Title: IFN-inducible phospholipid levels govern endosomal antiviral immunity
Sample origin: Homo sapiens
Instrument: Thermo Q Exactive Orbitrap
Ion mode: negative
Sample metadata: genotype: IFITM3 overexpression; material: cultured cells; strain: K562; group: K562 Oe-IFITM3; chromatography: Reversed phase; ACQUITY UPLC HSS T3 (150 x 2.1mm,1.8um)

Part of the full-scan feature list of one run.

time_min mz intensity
14.56 867.595 7.0e3
14.58 393.286 1.8e4
14.58 737.597 1.5e4
14.58 279.968 1.1e4
14.58 232.931 8.2e3
14.58 607.367 7.9e3
14.58 197.155 7.7e3
14.58 214.190 7.6e3
14.60 162.939 1.3e4
14.60 395.132 1.2e4
14.60 845.657 9.8e3
14.60 557.180 8.5e3
14.60 772.456 8.4e3
14.60 1015.684 8.0e3
14.60 494.214 6.9e3
14.60 159.885 6.9e3
14.60 155.071 6.8e3
14.60 216.935 6.7e3
14.60 215.166 6.6e3
14.62 371.126 1.0e4
14.62 587.510 8.5e3
14.62 440.153 6.9e3
14.62 158.886 6.3e3
14.62 325.166 6.0e3
14.62 483.330 6.0e3
14.64 730.543 9.7e3
14.64 954.624 8.8e3
14.64 759.503 6.8e3
14.66 584.357 7.7e3
14.68 305.939 7.6e3
14.68 521.330 7.4e3
14.68 915.693 7.3e3
14.68 264.937 6.9e3
14.70 489.193 1.7e4
14.70 788.585 8.8e3
14.70 455.253 7.6e3
14.70 703.418 7.4e3
14.70 417.183 7.3e3
14.70 213.906 6.7e3
14.72 385.142 8.0e3
14.72 723.453 7.8e3
14.72 180.943 7.0e3
14.72 527.292 6.8e3
14.74 709.533 8.6e3
14.74 938.636 7.9e3
14.74 519.393 7.1e3
14.74 951.649 6.9e3
14.74 192.856 6.6e3
14.76 213.016 1.4e4
14.76 874.713 1.2e4
14.76 996.671 8.4e3
14.76 697.387 8.4e3
14.76 765.581 8.3e3
14.76 155.874 7.5e3
14.79 802.606 1.1e4
14.79 475.324 1.1e4
14.79 896.659 9.6e3
14.79 792.580 8.5e3
14.79 1165.992 7.9e3
14.79 877.557 7.1e3
14.81 894.658 2.5e4
14.81 801.607 1.1e4
14.81 916.702 1.1e4
14.81 230.987 1.0e4
14.81 183.005 9.6e3
14.81 454.107 6.7e3
14.81 440.153 6.1e3
14.83 332.272 7.9e3
14.83 422.081 7.0e3
14.83 520.155 6.9e3
14.86 726.547 2.6e4
14.86 475.177 2.5e4
14.86 342.201 9.0e3
14.86 832.664 8.6e3
14.86 203.930 7.2e3
14.86 219.978 6.9e3
14.88 860.699 1.4e4
14.88 186.960 9.4e3
14.88 852.611 6.5e3
14.90 845.655 9.2e3
14.90 855.565 8.1e3
14.90 425.111 7.1e3
14.90 756.468 6.8e3
14.92 519.152 2.5e4
14.92 215.052 1.5e4
14.92 211.979 1.1e4
14.92 418.216 8.3e3
14.92 293.983 8.1e3
14.92 536.168 7.3e3
14.92 1015.683 6.4e3
14.94 937.707 1.8e4
14.94 933.731 1.5e4
14.94 307.079 1.1e4
14.94 713.560 7.7e3
14.94 155.874 6.3e3
14.94 503.208 6.0e3
14.96 543.165 9.7e3
14.96 347.955 9.2e3
14.96 1479.989 8.4e3
14.96 250.146 7.8e3
